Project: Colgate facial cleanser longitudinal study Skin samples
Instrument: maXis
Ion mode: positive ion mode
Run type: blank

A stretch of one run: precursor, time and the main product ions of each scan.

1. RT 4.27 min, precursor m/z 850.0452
>25%:
808.0011
5-25%:
207.0636, 227.0761, 357.1404, 400.2583, 563.9619, 675.9661, 808.9903, 810.0176, 850.0432

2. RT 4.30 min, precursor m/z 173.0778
>25%:
173.0775
5-25%:
107.9509, 131.0323

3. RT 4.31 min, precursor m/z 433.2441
>25%:
227.1256, 245.1401, 415.2265, 431.2344
5-25%:
159.0777, 219.0595, 225.1357, 315.1988, 317.1721, 397.2159

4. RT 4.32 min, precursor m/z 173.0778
>25%:
173.0794
5-25%:
96.0515, 98.9764, 116.9850, 127.0725, 139.0773, 139.1061, 150.0136

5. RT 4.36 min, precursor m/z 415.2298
>25%:
95.0837, 205.0689, 299.1856, 343.2568, 357.0515, 357.1288, 373.1613, 379.2189, 379.2499, 380.2135

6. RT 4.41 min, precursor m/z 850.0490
>25%:
808.0000
5-25%:
167.0704, 319.9250, 359.9346, 382.1480, 425.0516, 433.2675, 472.1566, 563.9747, 809.0442

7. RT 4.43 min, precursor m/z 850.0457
>25%:
808.0104, 809.0076, 850.0421
5-25%:
160.0923, 194.0838, 251.1257, 328.9636, 395.2492, 501.0119, 675.9904

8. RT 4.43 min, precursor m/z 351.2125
>25%:
151.1040, 174.1233, 349.2005, 351.2089
5-25%:
89.0593, 107.0876, 222.0560, 231.1412, 249.1135, 335.2210

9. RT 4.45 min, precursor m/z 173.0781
>25%:
157.0846, 173.0777
5-25%:
115.0703, 150.0200, 156.0353, 168.9498

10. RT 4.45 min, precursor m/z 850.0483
>25%:
808.0007, 809.0154, 850.0396
5-25%:
183.0579, 267.9922, 391.1447, 452.9792, 523.9521, 655.9803, 675.9817

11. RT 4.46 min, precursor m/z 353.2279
>25%:
295.1936, 351.2102, 353.2315
5-25%:
97.0604, 165.0889, 190.1402, 201.1260, 223.1550, 264.9688, 293.1787

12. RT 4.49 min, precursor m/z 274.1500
>25%:
75.0394, 91.0413, 92.0434, 93.0700, 99.9835, 255.1551, 256.1675, 257.0699
5-25%:
98.0579, 259.2343

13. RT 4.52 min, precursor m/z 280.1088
>25%:
173.0411
5-25%:
99.0023, 133.9934, 149.1326, 157.0421, 169.1609, 174.0453, 211.0813, 221.0791, 278.1909

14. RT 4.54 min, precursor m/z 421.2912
>25%:
421.2911
5-25%:
165.0891, 209.1135, 218.0038, 321.0439, 347.1437, 403.2786, 404.2931, 419.2310, 419.2779

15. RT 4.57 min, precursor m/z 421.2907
>25%:
150.0289, 193.0432, 195.2048, 294.1699, 325.2419, 343.1829, 363.0070, 403.2760, 419.2411, 419.2855

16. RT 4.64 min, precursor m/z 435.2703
>25%:
227.1243, 435.2685
5-25%:
135.0868, 292.1960, 300.2364, 334.2049, 335.1855, 399.2331, 417.2520, 433.2637

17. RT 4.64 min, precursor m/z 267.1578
>25%:
267.1559
5-25%:
93.0732, 109.0976, 178.0119, 205.1030, 207.1771, 218.0969, 223.1130, 233.2233, 249.1397

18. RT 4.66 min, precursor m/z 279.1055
>25%:
173.0432
5-25%:
81.0317, 108.0903, 149.0257, 172.1411, 221.1929, 243.1109, 243.1796, 261.1349, 279.1067

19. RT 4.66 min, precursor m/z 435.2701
>25%:
433.2591, 435.2671
5-25%:
161.0939, 227.1281, 245.1417, 319.1889, 320.1846, 332.1230, 399.2384, 433.2174

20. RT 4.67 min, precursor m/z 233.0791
>25%:
233.0809
5-25%:
109.0834, 125.0690, 177.0050, 211.0103, 217.1145

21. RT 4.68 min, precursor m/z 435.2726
>25%:
399.2362, 435.2684
5-25%:
179.0656, 227.1286, 233.0832, 246.1293, 391.2083, 399.2696, 417.2779, 433.2536

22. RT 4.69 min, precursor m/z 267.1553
>25%:
267.1588
5-25%:
135.1178, 139.0740, 141.1267, 195.1402, 211.1103, 227.0684, 231.0675, 238.2199, 245.0699

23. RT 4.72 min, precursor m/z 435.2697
>25%:
433.2629, 435.2722
5-25%:
141.0146, 192.1505, 219.1099, 227.1269, 229.1432, 320.1470, 327.1589, 433.1483

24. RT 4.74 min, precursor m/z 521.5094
>25%:
161.1343, 452.9126, 518.3077, 519.3304
5-25%:
231.1602, 321.1346, 368.1785, 369.2463, 463.1875, 477.1362

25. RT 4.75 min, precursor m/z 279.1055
>25%:
99.0060, 173.0391, 279.1058
5-25%:
121.0985, 157.1011, 174.0449, 204.0366, 223.0547, 260.2235, 261.1779

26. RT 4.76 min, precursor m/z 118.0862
>25%:
117.1047, 118.0865, 118.1198
5-25%:
118.3269, 118.5416

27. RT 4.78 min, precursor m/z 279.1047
>25%:
99.0050, 173.0424
5-25%:
81.0296, 107.0714, 107.0867, 149.0210, 149.1315, 187.9250, 203.0184, 277.1822

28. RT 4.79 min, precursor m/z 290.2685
>25%:
216.0973, 290.2715
5-25%:
147.0846, 163.0744, 200.2041, 217.1873, 253.2195, 259.1073, 270.2614, 273.0059

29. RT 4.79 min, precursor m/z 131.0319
>25%:
131.0316
5-25%:
113.9652

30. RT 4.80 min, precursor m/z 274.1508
>25%:
75.0458, 91.0392, 99.0468, 133.0660, 161.1342, 166.0998, 166.1147, 254.2505, 255.2437, 256.2398

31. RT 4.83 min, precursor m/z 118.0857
>25%:
118.0853
5-25%:
118.1186

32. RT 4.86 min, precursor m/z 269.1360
>25%:
269.1352
5-25%:
93.0711, 196.0242, 202.1020, 251.1577
<5%:
221.0207, 251.0034, 253.0361, 267.1248, 267.1625

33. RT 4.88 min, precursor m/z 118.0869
>25%:
118.0881
5-25%:
77.0242

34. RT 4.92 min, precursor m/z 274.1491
>25%:
91.0369, 221.1902, 241.1257, 255.2319, 274.1517
5-25%:
121.0997, 164.1091, 166.1114, 230.0702, 231.0194

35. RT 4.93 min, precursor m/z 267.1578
>25%:
109.0980, 267.1588
5-25%:
139.1479, 163.1442, 167.0842, 171.1123, 231.1234, 247.0828, 249.1439, 251.1987

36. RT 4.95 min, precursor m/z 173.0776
>25%:
173.0777
5-25%:
99.0053, 131.0297

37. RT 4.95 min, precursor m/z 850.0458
>25%:
808.0047, 850.0404
5-25%:
99.0461, 211.0671, 277.0931, 279.1615, 299.9297, 395.2638, 486.2474, 807.4130

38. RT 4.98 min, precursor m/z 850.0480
>25%:
808.0046, 850.0445
5-25%:
193.0140, 213.1299, 337.1543, 444.2232, 504.2603, 675.9840, 694.0076, 848.3964

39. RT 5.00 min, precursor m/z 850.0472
>25%:
808.0031, 850.0540
5-25%:
319.9407, 361.0919, 399.2864, 655.5525, 655.9536, 675.9858, 693.9963, 809.0068

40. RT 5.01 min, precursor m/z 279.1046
>25%:
173.0423, 279.1064
5-25%:
109.0232, 135.1123, 136.0856, 149.0250, 167.1108, 205.0993, 261.2318, 277.2137

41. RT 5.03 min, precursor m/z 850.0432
>25%:
808.0005, 850.0452
5-25%:
236.9532, 248.9894, 293.1440, 385.1915, 475.2770, 656.0038, 695.9843, 808.9973

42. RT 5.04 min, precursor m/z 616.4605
>25%:
166.0862, 175.1344, 227.1287, 319.2309, 357.2102, 561.2891, 581.3644, 599.4460, 600.4330, 616.4680

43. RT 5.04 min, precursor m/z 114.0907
>25%:
97.0645, 114.0923

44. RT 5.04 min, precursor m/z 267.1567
>25%:
149.1007, 267.1534
5-25%:
83.0808, 99.1197, 101.0580, 161.0149, 195.0150, 208.1110, 265.1391, 265.1741

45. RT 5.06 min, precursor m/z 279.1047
>25%:
173.0422, 279.1088
5-25%:
99.0034, 172.9562, 177.0932, 213.0797, 237.1139, 277.1033, 277.1753, 277.2206

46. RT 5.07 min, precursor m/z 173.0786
>25%:
173.0805
5-25%:
99.0013, 131.0301, 155.0249, 156.1092, 167.9765

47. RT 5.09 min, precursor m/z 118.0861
>25%:
118.0870
5-25%:
117.9217, 118.0496, 118.1240

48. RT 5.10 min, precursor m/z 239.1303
>25%:
91.0519, 105.0343, 105.0441, 135.1190, 137.1313, 163.0758, 203.1428, 221.1186, 223.1786, 228.1211

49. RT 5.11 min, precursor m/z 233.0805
>25%:
233.0786
5-25%:
151.9411, 165.0930, 215.0007, 215.1285

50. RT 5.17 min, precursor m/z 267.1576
>25%:
113.0892, 152.0905, 195.0179, 211.0527, 223.1892, 243.9685, 249.1431, 251.1968
5-25%:
210.0814

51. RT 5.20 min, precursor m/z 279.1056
>25%:
173.0422
5-25%:
75.0468, 111.0189, 131.0674, 135.0789, 139.0690, 191.0531, 193.0359, 236.9665, 277.1728

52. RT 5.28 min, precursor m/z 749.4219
>25%:
85.0644, 180.9332, 227.1263, 264.1355, 283.1545, 403.1306, 437.1948, 438.1985, 747.3806, 747.4515

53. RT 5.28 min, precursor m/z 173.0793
>25%:
109.1067, 173.0792
5-25%:
99.0031, 129.0159, 149.9383

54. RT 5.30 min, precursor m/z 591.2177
>25%:
137.0560, 189.0938, 201.0692, 203.1100, 205.0516, 247.0586, 327.1558, 335.2167, 415.2348, 589.3409

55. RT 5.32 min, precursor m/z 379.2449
>25%:
379.2444
5-25%:
115.0824, 145.0858, 165.1336, 189.1214, 215.1470, 294.2580, 299.2050, 361.2815, 377.2301

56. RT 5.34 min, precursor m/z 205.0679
>25%:
99.0047, 175.0190, 205.0701
5-25%:
81.0310, 157.0493, 174.0592
<5%:
100.0029, 116.0044

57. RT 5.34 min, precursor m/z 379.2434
>25%:
135.1184, 147.0769, 171.1307, 189.1132, 275.1994, 279.1660, 317.2036, 323.0802, 360.2308, 377.2268

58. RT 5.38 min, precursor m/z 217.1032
>25%:
217.1048
5-25%:
98.9729, 169.0074, 170.0906, 173.1260, 174.9813, 192.9950

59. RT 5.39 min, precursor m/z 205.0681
>25%:
99.0037, 175.0193, 205.0658
5-25%:
95.0439, 95.0839, 100.0058, 115.0437, 144.1003, 187.1155, 193.0389

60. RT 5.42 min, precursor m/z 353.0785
>25%:
103.0756, 353.0822
5-25%:
103.0419, 178.0942, 202.1053, 202.9886, 235.1208, 243.2015, 247.0776, 318.2257
